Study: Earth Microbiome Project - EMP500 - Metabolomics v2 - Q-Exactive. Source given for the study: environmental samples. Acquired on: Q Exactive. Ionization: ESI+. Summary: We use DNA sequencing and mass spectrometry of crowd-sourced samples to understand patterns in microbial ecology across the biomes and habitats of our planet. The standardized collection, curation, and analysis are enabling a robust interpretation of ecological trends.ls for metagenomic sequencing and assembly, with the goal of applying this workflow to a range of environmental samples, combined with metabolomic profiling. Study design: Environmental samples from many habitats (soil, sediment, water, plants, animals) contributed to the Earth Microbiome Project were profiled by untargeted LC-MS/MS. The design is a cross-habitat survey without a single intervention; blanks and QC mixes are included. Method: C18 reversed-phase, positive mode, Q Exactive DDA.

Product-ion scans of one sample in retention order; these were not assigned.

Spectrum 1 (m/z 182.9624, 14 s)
>50%: 134.9989 153.0095 162.9939
10-50%: 172.9780
<10%: 116.9883 144.9831

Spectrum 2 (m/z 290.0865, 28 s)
>50%: 174.0386
10-50%: 123.0441 165.0551
<10%: 121.0282 175.0015 197.0435 208.0974 272.0598 290.0875

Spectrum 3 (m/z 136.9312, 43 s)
>50%: 56.9653 69.0338 91.0543 109.0651 136.9314
10-50%: 79.0544 81.0699 95.0495 119.0489

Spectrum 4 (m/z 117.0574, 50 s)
>50%: 57.9353 97.0078
10-50%: 55.9350 58.0655 59.0733 71.0689 71.9297 72.9373 75.9356 76.9331 80.9453 93.9461 94.9434 98.9844 117.0571

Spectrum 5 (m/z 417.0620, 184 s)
>50%: 417.0610
<10%: 86.0962 105.0699 148.1126 277.8611 342.3835 344.1033

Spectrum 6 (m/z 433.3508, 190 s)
>50%: 433.3539
10-50%: 415.3034
<10%: 52.9014 119.9994 180.1749 236.9594 253.1931 274.1930 282.7519 398.0219

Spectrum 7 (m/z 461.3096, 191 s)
>50%: 461.3097
10-50%: 417.3192 444.3090
<10%: 60.9212 91.8689 92.8913 99.0458 109.1332 393.0740 401.4911

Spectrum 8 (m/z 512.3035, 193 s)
>50%: 414.3410 432.3483 512.3077

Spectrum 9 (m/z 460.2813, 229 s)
>50%: 142.0264
10-50%: 84.0445 269.1899 442.2921
<10%: 251.1785 287.1994 416.3133

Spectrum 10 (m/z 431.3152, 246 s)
>50%: 271.2056 395.2951 413.3047
10-50%: 69.0702 81.0701 93.0700 95.0856 107.0856 109.1013 118.0862 133.1011 143.0859 145.1013 147.1167 157.1013 159.1171 171.1172 211.1487 251.1795 253.1961 269.1902 377.2839

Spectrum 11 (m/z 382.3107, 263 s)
>50%: 318.2511
10-50%: 282.2299 300.2408 317.2477 382.3107
<10%: 107.0854 109.1010 111.0805 188.1513

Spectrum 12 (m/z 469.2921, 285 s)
>50%: 469.2911
10-50%: 81.0702 95.0856 380.3035
<10%: 69.0700 84.0825 93.0700 105.0699 107.0855 109.1011 119.0857 121.0647 121.1013 131.0856 133.1013 145.1015 146.1053 147.1166 149.1331 157.1012 159.1170 177.0550

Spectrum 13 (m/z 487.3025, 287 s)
>50%: 487.2978
10-50%: 107.0854 121.1014 469.2918
<10%: 81.0703 109.1009 119.0855 133.1014 147.1169 161.1322 173.1338 175.1491 196.8439 249.8746 251.0968 280.0783 474.1697

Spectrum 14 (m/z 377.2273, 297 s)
>50%: 359.2195 377.2224
10-50%: 207.0992

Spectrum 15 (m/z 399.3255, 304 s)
>50%: 381.3152 399.3292
10-50%: 81.0700 93.0699 95.0856 105.0699 107.0855 109.1012 119.0856 121.1012 133.1012 135.1169 145.1013 147.1169 159.1169 161.1326 173.1326 199.1483 213.1638 227.1796 253.1951 255.2110

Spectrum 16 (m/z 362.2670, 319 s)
>50%: 362.2681
10-50%: 326.3052
<10%: 60.0448 81.0702 90.0549 91.8684 95.0855 124.9428 135.1174 253.9578 344.3179

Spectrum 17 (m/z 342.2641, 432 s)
>50%: 55.0547 57.0704 69.0703 81.0701 83.0857 95.0856 97.1011 125.0964 342.2687
10-50%: 71.0860 89.0606 93.0697 107.0852 109.1010 119.0854 133.1016 135.0804 135.1171 151.1113 205.9210 275.2006 307.2276

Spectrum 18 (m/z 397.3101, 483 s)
>50%: 109.1011 397.3055
10-50%: 67.0545 69.0701 81.0701 83.0856 93.0699 95.0855 107.0857 119.0853 121.1017 135.1169 144.0809 145.1015 147.1171 159.1169 165.1639 185.1322 199.1481 227.1792 271.2069 379.3387

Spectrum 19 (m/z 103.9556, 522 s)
>50%: 62.9295
<10%: 58.0656

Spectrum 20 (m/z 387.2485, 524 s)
>50%: 104.9923 387.2467
<10%: 91.8684 132.9457 327.2280

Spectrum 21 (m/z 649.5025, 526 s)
>50%: 349.2348
10-50%: 323.2558 649.5063
<10%: 77.9995 179.0716 193.1344 251.8782 435.7053 542.8005 603.6697

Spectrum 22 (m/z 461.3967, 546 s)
>50%: 461.3987
10-50%: 81.0699 83.0856 95.0856 127.0754 443.3503
<10%: 57.0703 69.0701 109.1009 123.1169 139.0754 157.1544 165.0896 177.0904 371.7611 401.3398 414.9241

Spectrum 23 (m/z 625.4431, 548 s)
>50%: 317.2093
10-50%: 331.2249 625.4468
<10%: 90.1280 149.9430 259.2133

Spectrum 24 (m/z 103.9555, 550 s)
>50%: 62.9294
<10%: 58.0656 60.0812

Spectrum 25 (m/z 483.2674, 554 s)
>50%: 104.9924 415.2787
<10%: 58.0044 137.9780 216.8181 243.1203

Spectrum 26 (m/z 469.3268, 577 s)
>50%: 104.9923 469.3274
10-50%: 91.8667 409.3069
<10%: 102.0299 329.2430

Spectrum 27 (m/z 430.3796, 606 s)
>50%: 165.0911 430.3801
10-50%: 90.9766 158.9640 164.0835 205.1218 226.9511
<10%: 305.2775 331.0642

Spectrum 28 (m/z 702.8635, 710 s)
>50%: 90.9767 158.9642 226.9515
10-50%: 362.9258
<10%: 294.9373

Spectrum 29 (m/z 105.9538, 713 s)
>50%: 64.9276 97.0076
<10%: 78.9972 99.0032

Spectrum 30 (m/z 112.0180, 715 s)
>50%: 89.0020 98.0073
10-50%: 70.9421 88.0043
<10%: 88.9524 97.0095

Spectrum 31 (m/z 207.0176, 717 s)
>50%: 115.9640
10-50%: 133.9745 184.0015
<10%: 116.9717 156.9906 165.9908

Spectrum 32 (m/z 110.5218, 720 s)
>50%: 87.0041
10-50%: 77.9989 88.0042
<10%: 72.9374 90.9476 96.0092 97.0095

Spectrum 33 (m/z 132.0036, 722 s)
>50%: 72.9374 90.9477 113.9637 122.0192
10-50%: 62.9295 88.0043 89.0019 90.9032 97.0091 98.0072 99.0032 108.9582 121.9661
<10%: 73.0286 103.9555 108.9139 115.9639

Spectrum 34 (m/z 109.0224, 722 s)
>50%: 67.9352 86.0064 87.0041
10-50%: 72.9374 77.9989 90.9477
<10%: 68.9430 77.0013 85.9455 95.0116 96.0093

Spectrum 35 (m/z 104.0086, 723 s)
>50%: 97.0076
10-50%: 62.9294 78.9972
<10%: 60.9869 99.0031

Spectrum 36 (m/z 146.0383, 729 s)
>50%: 122.0192 123.0229 123.9643
10-50%: 64.9276 97.0077 118.9674 121.9661 122.9707 124.0150
<10%: 55.9348 62.9295 102.9889 105.0128 105.9537 142.0251

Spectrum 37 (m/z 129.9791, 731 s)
>50%: 87.0041
10-50%: 88.9526 96.0093 97.0076 113.9637
<10%: 70.9421 71.9296 77.9987 78.9972 86.0065 106.9630 107.9509 111.9684 120.0235 125.9612 129.9788
